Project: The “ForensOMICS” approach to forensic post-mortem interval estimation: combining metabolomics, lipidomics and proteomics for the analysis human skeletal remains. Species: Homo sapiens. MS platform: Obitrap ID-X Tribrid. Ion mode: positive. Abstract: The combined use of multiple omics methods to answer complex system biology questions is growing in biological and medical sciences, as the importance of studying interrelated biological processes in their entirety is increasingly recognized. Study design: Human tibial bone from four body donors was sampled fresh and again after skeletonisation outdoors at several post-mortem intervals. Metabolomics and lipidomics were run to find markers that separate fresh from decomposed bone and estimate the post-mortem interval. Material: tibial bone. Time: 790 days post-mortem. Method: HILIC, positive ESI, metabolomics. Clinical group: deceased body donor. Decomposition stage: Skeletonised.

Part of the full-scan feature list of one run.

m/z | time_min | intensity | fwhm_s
420.185 | 3.59 | 6.0e4 | 3
173.092 | 3.59 | 4.9e4 | 8
727.328 | 3.60 | 1.1e5 | 4
357.224 | 3.60 | 9.0e4 | 7
197.091 | 3.60 | 7.6e4 | 6
480.206 | 3.60 | 5.5e4 | 6
150.058 | 3.60 | 5.3e4 | 6
246.169 | 3.61 | 3.4e5 | 8
237.084 | 3.61 | 2.8e5 | 5
215.102 | 3.61 | 1.7e5 | 6
451.179 | 3.61 | 9.3e4 | 4
458.224 | 3.61 | 8.5e4 | 9
251.099 | 3.63 | 1.8e5 | 5
465.195 | 3.63 | 7.9e4 | 4
183.112 | 3.63 | 5.9e4 | 7
281.124 | 3.64 | 2.3e5 | 5
226.068 | 3.64 | 2.2e5 | 7
229.118 | 3.64 | 1.8e5 | 6
140.070 | 3.64 | 9.6e4 | 11
562.342 | 3.64 | 8.5e4 | 10
453.343 | 3.64 | 8.4e4 | 6
236.101 | 3.64 | 7.2e4 | 6
518.316 | 3.64 | 6.6e4 | 16
367.161 | 3.64 | 6.5e4 | 5
156.138 | 3.64 | 5.6e4 | 6
321.116 | 3.64 | 5.6e4 | 4
578.292 | 3.64 | 5.0e4 | 6
115.086 | 3.64 | 4.9e4 | 5
186.075 | 3.65 | 1.9e5 | 9
358.208 | 3.65 | 5.3e4 | 11
299.170 | 3.66 | 2.3e5 | 7
213.123 | 3.66 | 2.0e5 | 5
172.096 | 3.66 | 6.6e4 | 5
281.160 | 3.66 | 6.5e4 | 5
268.128 | 3.67 | 1.7e5 | 5
513.817 | 3.67 | 1.4e5 | 5
290.110 | 3.67 | 1.3e5 | 4
197.128 | 3.67 | 8.7e4 | 4
540.329 | 3.67 | 7.5e4 | 12
332.126 | 3.67 | 5.3e4 | 6
300.155 | 3.68 | 3.1e5 | 6
322.137 | 3.68 | 1.9e5 | 7
289.186 | 3.68 | 1.3e5 | 5
188.128 | 3.68 | 1.3e5 | 5
225.123 | 3.69 | 1.5e5 | 5
880.111 | 3.69 | 1.5e5 | 5
606.368 | 3.69 | 1.5e5 | 3
584.355 | 3.69 | 1.4e5 | 8
573.848 | 3.69 | 1.2e5 | 4
285.155 | 3.69 | 1.2e5 | 7
524.373 | 3.69 | 1.2e5 | 4
778.545 | 3.69 | 1.2e5 | 2
387.187 | 3.69 | 1.2e5 | 4
628.381 | 3.69 | 1.1e5 | 11
650.394 | 3.69 | 1.0e5 | 9
409.169 | 3.69 | 9.7e4 | 6
775.984 | 3.69 | 9.1e4 | 4
822.572 | 3.69 | 8.1e4 | 3
877.663 | 3.69 | 7.1e4 | 2
111.091 | 3.69 | 6.8e4 | 23
627.100 | 3.69 | 6.5e4 | 7
694.420 | 3.69 | 6.1e4 | 16
490.228 | 3.69 | 6.1e4 | 5
373.171 | 3.69 | 6.1e4 | 10
337.149 | 3.69 | 5.8e4 | 5
946.150 | 3.69 | 5.1e4 | 6
757.034 | 3.69 | 5.1e4 | 33
341.181 | 3.69 | 5.1e4 | 9
217.154 | 3.72 | 1.0e5 | 6
307.137 | 3.72 | 8.9e4 | 7
206.174 | 3.72 | 7.7e4 | 5
139.086 | 3.72 | 6.3e4 | 6
169.133 | 3.73 | 6.3e4 | 9
144.080 | 3.73 | 5.5e4 | 4
210.080 | 3.73 | 5.0e4 | 4
244.128 | 3.74 | 2.6e5 | 5
252.095 | 3.74 | 2.4e5 | 5
114.102 | 3.74 | 1.7e5 | 5
254.112 | 3.74 | 1.0e5 | 8
308.121 | 3.75 | 1.8e5 | 5
286.139 | 3.75 | 1.5e5 | 5
242.113 | 3.75 | 1.3e5 | 27
240.133 | 3.75 | 1.3e5 | 10
115.075 | 3.75 | 1.1e5 | 3
672.408 | 3.75 | 7.8e4 | 10
227.102 | 3.75 | 7.4e4 | 13
259.049 | 3.75 | 6.2e4 | 3
167.081 | 3.75 | 5.9e4 | 3
128.070 | 3.76 | 1.1e5 | 4
269.112 | 3.76 | 1.1e5 | 5
262.115 | 3.76 | 7.2e4 | 8
105.069 | 3.77 | 2.3e5 | 4
135.091 | 3.77 | 1.8e5 | 4
622.438 | 3.77 | 1.3e5 | 2
256.128 | 3.77 | 1.3e5 | 4
279.105 | 3.77 | 1.2e5 | 4
175.120 | 3.77 | 1.0e5 | 4
238.118 | 3.77 | 9.2e4 | 5
279.133 | 3.77 | 9.0e4 | 4
249.084 | 3.77 | 8.6e4 | 11
122.096 | 3.77 | 8.3e4 | 4
385.208 | 3.77 | 7.9e4 | 6
264.095 | 3.77 | 7.6e4 | 4
363.163 | 3.77 | 7.3e4 | 4
134.096 | 3.77 | 7.1e4 | 3
195.112 | 3.77 | 6.0e4 | 5
241.117 | 3.77 | 6.0e4 | 5
223.107 | 3.77 | 5.9e4 | 9
569.068 | 3.77 | 5.7e4 | 11
336.152 | 3.77 | 5.4e4 | 8
137.107 | 3.77 | 5.3e4 | 4
171.137 | 3.77 | 5.3e4 | 8
310.137 | 3.77 | 4.9e4 | 6
123.055 | 3.79 | 5.0e4 | 5
155.081 | 3.79 | 1.5e5 | 6
667.307 | 3.79 | 5.1e4 | 5
186.123 | 3.83 | 1.0e5 | 5
220.061 | 3.83 | 6.6e4 | 4
166.097 | 3.84 | 2.3e5 | 6
581.701 | 3.85 | 1.4e5 | 2
563.736 | 3.85 | 1.3e5 | 7
721.505 | 3.85 | 1.3e5 | 9
293.242 | 3.85 | 1.2e5 | 5
583.074 | 3.85 | 1.2e5 | 2
411.223 | 3.85 | 1.0e5 | 15
567.025 | 3.85 | 9.7e4 | 9
507.262 | 3.85 | 7.7e4 | 5
716.434 | 3.85 | 6.9e4 | 16
123.091 | 3.85 | 6.7e4 | 8
685.563 | 3.85 | 6.1e4 | 28
494.318 | 3.85 | 6.1e4 | 5
144.101 | 3.85 | 6.0e4 | 11
433.206 | 3.85 | 5.8e4 | 9
470.260 | 3.85 | 5.5e4 | 6
735.021 | 3.85 | 5.4e4 | 8
242.149 | 3.85 | 5.4e4 | 6
199.082 | 3.85 | 5.2e4 | 5
701.559 | 3.85 | 5.2e4 | 4
257.112 | 3.85 | 4.9e4 | 7
506.259 | 3.88 | 1.8e5 | 5
229.118 | 3.88 | 1.3e5 | 12
309.153 | 3.88 | 1.1e5 | 5
204.159 | 3.88 | 9.6e4 | 5
142.097 | 3.88 | 9.6e4 | 5
113.107 | 3.88 | 9.1e4 | 6
343.197 | 3.88 | 7.2e4 | 7
373.171 | 3.88 | 6.8e4 | 7
415.266 | 3.88 | 5.7e4 | 5
428.261 | 3.88 | 5.6e4 | 10
244.128 | 3.89 | 2.2e5 | 5
534.051 | 3.89 | 1.3e5 | 4
185.091 | 3.89 | 1.2e5 | 9
270.144 | 3.89 | 1.0e5 | 7
892.538 | 3.89 | 5.2e4 | 7
455.261 | 3.90 | 7.8e4 | 5
287.170 | 3.90 | 7.5e4 | 7
243.133 | 3.90 | 6.9e4 | 5
666.129 | 3.90 | 6.1e4 | 5
371.192 | 3.90 | 5.9e4 | 9
611.386 | 3.90 | 4.9e4 | 15
125.107 | 3.91 | 3.4e5 | 5
226.118 | 3.91 | 2.5e5 | 11
209.091 | 3.91 | 2.2e5 | 5
183.076 | 3.91 | 1.9e5 | 6
248.100 | 3.91 | 7.1e4 | 4
343.137 | 3.91 | 6.2e4 | 5
304.128 | 3.91 | 5.6e4 | 5
157.097 | 3.91 | 5.4e4 | 6
200.102 | 3.92 | 2.3e5 | 6
114.091 | 3.92 | 1.0e5 | 6
182.092 | 3.92 | 1.0e5 | 5
245.095 | 3.92 | 8.8e4 | 5
321.154 | 3.92 | 6.5e4 | 6
244.153 | 3.92 | 5.8e4 | 7
457.240 | 3.93 | 1.2e5 | 6
255.112 | 3.93 | 1.1e5 | 6
444.244 | 3.93 | 1.0e5 | 8
296.121 | 3.93 | 8.1e4 | 11
129.091 | 3.93 | 7.9e4 | 3
174.087 | 3.93 | 7.8e4 | 5
356.192 | 3.93 | 7.3e4 | 5
360.202 | 3.96 | 5.8e4 | 3
159.076 | 3.97 | 3.0e5 | 5
548.392 | 3.97 | 2.8e5 | 2
396.224 | 3.97 | 2.6e5 | 5
228.134 | 3.97 | 2.6e5 | 5
378.177 | 3.97 | 2.2e5 | 5
753.469 | 3.97 | 2.1e5 | 2
344.192 | 3.97 | 2.0e5 | 5
251.099 | 3.97 | 1.9e5 | 11
418.206 | 3.97 | 1.8e5 | 5
298.139 | 3.97 | 1.7e5 | 5
250.115 | 3.97 | 1.6e5 | 4
493.649 | 3.97 | 1.6e5 | 2
256.128 | 3.97 | 1.5e5 | 7
436.216 | 3.97 | 1.4e5 | 3
797.495 | 3.97 | 1.4e5 | 3
140.052 | 3.97 | 1.4e5 | 5
161.107 | 3.97 | 1.4e5 | 5
756.533 | 3.97 | 1.3e5 | 5
320.121 | 3.97 | 1.3e5 | 4
567.360 | 3.97 | 1.3e5 | 3
418.169 | 3.97 | 1.3e5 | 3
353.181 | 3.97 | 1.2e5 | 12
749.036 | 3.97 | 1.2e5 | 11
341.181 | 3.97 | 1.1e5 | 3
880.613 | 3.97 | 1.0e5 | 3
901.623 | 3.97 | 9.4e4 | 18
121.039 | 3.97 | 8.4e4 | 3
651.454 | 3.97 | 8.4e4 | 3
454.277 | 3.97 | 8.4e4 | 2
609.385 | 3.97 | 8.3e4 | 7
280.126 | 3.97 | 8.2e4 | 6
240.134 | 3.97 | 8.0e4 | 6
402.245 | 3.97 | 7.8e4 | 4
228.159 | 3.97 | 7.8e4 | 8
612.503 | 3.97 | 7.8e4 | 14
559.286 | 3.97 | 7.8e4 | 3
820.010 | 3.97 | 7.7e4 | 5
484.239 | 3.97 | 7.6e4 | 7
365.143 | 3.97 | 7.3e4 | 6
760.461 | 3.97 | 7.1e4 | 5
506.221 | 3.97 | 6.8e4 | 9
284.123 | 3.97 | 6.7e4 | 9
113.070 | 3.97 | 6.4e4 | 5
211.107 | 3.97 | 6.4e4 | 9
665.795 | 3.97 | 6.3e4 | 12
199.107 | 3.97 | 6.3e4 | 12
729.590 | 3.97 | 6.1e4 | 19
337.148 | 3.97 | 6.0e4 | 10
343.161 | 3.97 | 5.9e4 | 5
286.187 | 3.97 | 5.9e4 | 2
261.130 | 3.97 | 5.8e4 | 3
274.273 | 3.97 | 5.7e4 | 12
369.213 | 3.97 | 5.7e4 | 3
745.585 | 3.97 | 5.6e4 | 9
945.649 | 3.97 | 5.5e4 | 15
511.827 | 3.97 | 5.4e4 | 5
710.447 | 3.97 | 5.3e4 | 11
842.024 | 3.97 | 5.3e4 | 12
688.433 | 3.97 | 5.3e4 | 14
393.210 | 3.97 | 5.0e4 | 5
220.105 | 3.98 | 1.0e5 | 5
178.108 | 3.98 | 7.5e4 | 5
181.097 | 3.98 | 6.0e4 | 9
529.297 | 3.98 | 5.9e4 | 5
295.137 | 3.98 | 5.8e4 | 5
191.971 | 3.98 | 5.6e4 | 4
553.020 | 3.98 | 5.0e4 | 9
266.110 | 4.00 | 2.6e5 | 5
102.105 | 4.01 | 2.2e5 | 2
226.068 | 4.01 | 9.4e4 | 6
241.096 | 4.01 | 7.6e4 | 4
219.112 | 4.01 | 7.1e4 | 6
131.081 | 4.01 | 6.6e4 | 5
359.192 | 4.01 | 6.3e4 | 11
382.208 | 4.02 | 7.3e4 | 11
764.547 | 4.04 | 7.2e4 | 5
612.424 | 4.04 | 6.1e4 | 6
103.099 | 4.05 | 1.5e5 | 5
128.081 | 4.07 | 2.2e5 | 2
636.779 | 4.07 | 9.6e4 | 3
569.067 | 4.07 | 6.0e4 | 4
552.685 | 4.08 | 1.2e5 | 4
555.312 | 4.08 | 1.1e5 | 4
120.080 | 4.08 | 7.6e4 | 5
626.062 | 4.08 | 7.0e4 | 6
841.523 | 4.08 | 5.9e4 | 5
902.626 | 4.08 | 5.3e4 | 21
158.024 | 4.09 | 2.4e5 | 5
160.096 | 4.09 | 2.4e5 | 6
143.081 | 4.09 | 2.0e5 | 4
548.727 | 4.09 | 1.9e5 | 3
599.379 | 4.09 | 1.8e5 | 3
563.403 | 4.09 | 1.8e5 | 3
643.907 | 4.09 | 1.8e5 | 3
592.419 | 4.09 | 1.8e5 | 6
709.444 | 4.09 | 1.5e5 | 5
578.412 | 4.09 | 1.3e5 | 11
640.534 | 4.09 | 1.2e5 | 7
651.120 | 4.09 | 1.0e5 | 4
577.868 | 4.09 | 9.4e4 | 3
141.113 | 4.09 | 8.8e4 | 5
866.095 | 4.09 | 8.8e4 | 3
274.139 | 4.09 | 8.7e4 | 6
606.368 | 4.09 | 8.2e4 | 2
506.391 | 4.09 | 8.2e4 | 13
332.330 | 4.09 | 8.0e4 | 6
415.218 | 4.09 | 7.4e4 | 7
397.208 | 4.09 | 7.3e4 | 4
279.158 | 4.09 | 6.4e4 | 7
213.101 | 4.09 | 6.2e4 | 3
640.402 | 4.09 | 6.2e4 | 10
482.261 | 4.09 | 6.1e4 | 7
277.186 | 4.09 | 5.5e4 | 3
822.553 | 4.10 | 6.1e4 | 4
130.090 | 4.10 | 5.9e4 | 5
112.087 | 4.11 | 8.8e4 | 3
332.127 | 4.11 | 6.3e4 | 5
119.016 | 4.11 | 6.1e4 | 4
464.298 | 4.11 | 5.8e4 | 11
159.536 | 4.12 | 2.0e5 | 4
160.680 | 4.13 | 3.0e5 | 5
159.539 | 4.13 | 2.9e5 | 3
160.683 | 4.13 | 2.0e5 | 3
144.113 | 4.13 | 1.4e5 | 6
823.557 | 4.13 | 6.4e4 | 5
268.090 | 4.13 | 8.4e4 | 5
563.067 | 4.14 | 2.6e5 | 3
173.458 | 4.14 | 2.6e5 | 2
452.321 | 4.14 | 1.2e5 | 12
651.454 | 4.14 | 9.2e4 | 6
346.276 | 4.14 | 7.5e4 | 9
170.092 | 4.15 | 7.0e4 | 8
212.139 | 4.15 | 5.9e4 | 4
282.144 | 4.16 | 6.2e4 | 13
467.224 | 4.16 | 5.0e4 | 6
406.205 | 4.17 | 7.5e4 | 5
300.154 | 4.18 | 2.3e5 | 16
226.118 | 4.18 | 1.4e5 | 7
322.136 | 4.18 | 1.1e5 | 11
328.197 | 4.18 | 9.3e4 | 4
428.249 | 4.18 | 8.6e4 | 5
346.139 | 4.18 | 8.3e4 | 6
385.148 | 4.18 | 7.7e4 | 8
392.191 | 4.18 | 6.7e4 | 6
729.589 | 4.18 | 6.2e4 | 7
252.133 | 4.18 | 5.8e4 | 5
886.049 | 4.18 | 5.2e4 | 4
424.218 | 4.19 | 1.3e5 | 6
684.560 | 4.19 | 1.2e5 | 10
311.170 | 4.19 | 1.1e5 | 7
363.165 | 4.19 | 8.8e4 | 10
450.232 | 4.19 | 5.9e4 | 7
554.392 | 4.19 | 5.6e4 | 6
183.112 | 4.19 | 5.0e4 | 11
133.031 | 4.20 | 2.2e5 | 5
441.245 | 4.20 | 1.6e5 | 6
385.208 | 4.20 | 1.1e5 | 6
716.434 | 4.20 | 5.2e4 | 15
200.164 | 4.21 | 3.0e5 | 4
572.430 | 4.21 | 2.6e5 | 6
489.242 | 4.21 | 1.5e5 | 6
696.435 | 4.21 | 1.2e5 | 6
611.386 | 4.21 | 1.1e5 | 5
445.287 | 4.21 | 9.8e4 | 5
636.778 | 4.21 | 9.8e4 | 6
596.711 | 4.21 | 9.4e4 | 8
901.623 | 4.21 | 9.1e4 | 10
150.058 | 4.21 | 9.1e4 | 4
275.102 | 4.21 | 8.7e4 | 5
463.227 | 4.21 | 8.2e4 | 7
842.023 | 4.21 | 7.9e4 | 6
113.107 | 4.21 | 7.9e4 | 5
732.460 | 4.21 | 7.1e4 | 5
582.369 | 4.21 | 7.0e4 | 6
421.169 | 4.21 | 7.0e4 | 8
155.117 | 4.21 | 6.9e4 | 7
172.040 | 4.21 | 6.5e4 | 5
646.968 | 4.21 | 5.8e4 | 5
804.487 | 4.21 | 5.7e4 | 19
688.484 | 4.21 | 5.6e4 | 4
154.097 | 4.21 | 5.6e4 | 4
353.181 | 4.21 | 5.5e4 | 6
313.150 | 4.21 | 5.1e4 | 17
325.148 | 4.22 | 5.1e4 | 6
139.047 | 4.23 | 1.5e5 | 5
778.043 | 4.24 | 2.7e5 | 6
669.322 | 4.24 | 2.7e5 | 4
491.373 | 4.24 | 2.3e5 | 31
312.154 | 4.24 | 1.6e5 | 8
351.163 | 4.24 | 1.6e5 | 7
158.128 | 4.24 | 1.4e5 | 4
821.568 | 4.24 | 1.3e5 | 6
243.133 | 4.24 | 1.2e5 | 8
467.260 | 4.24 | 1.2e5 | 6
721.505 | 4.24 | 1.2e5 | 11
401.262 | 4.24 | 1.0e5 | 5
110.060 | 4.24 | 1.0e5 | 5
356.192 | 4.24 | 1.0e5 | 9
666.420 | 4.24 | 1.0e5 | 5
483.877 | 4.24 | 9.6e4 | 10
180.149 | 4.24 | 8.1e4 | 6
538.343 | 4.24 | 7.3e4 | 9
337.148 | 4.24 | 6.9e4 | 9
315.165 | 4.24 | 6.6e4 | 7
567.695 | 4.24 | 6.2e4 | 19
666.129 | 4.24 | 6.1e4 | 12
885.548 | 4.24 | 6.1e4 | 5
946.149 | 4.24 | 5.6e4 | 8
578.745 | 4.24 | 5.6e4 | 3
331.001 | 4.24 | 5.2e4 | 16
265.115 | 4.24 | 5.1e4 | 6
552.482 | 4.25 | 1.1e5 | 8
378.175 | 4.25 | 9.1e4 | 8
203.138 | 4.26 | 2.7e5 | 5
156.076 | 4.26 | 2.0e5 | 5
173.459 | 4.26 | 2.0e5 | 4
526.430 | 4.26 | 1.6e5 | 6
493.983 | 4.26 | 1.4e5 | 4
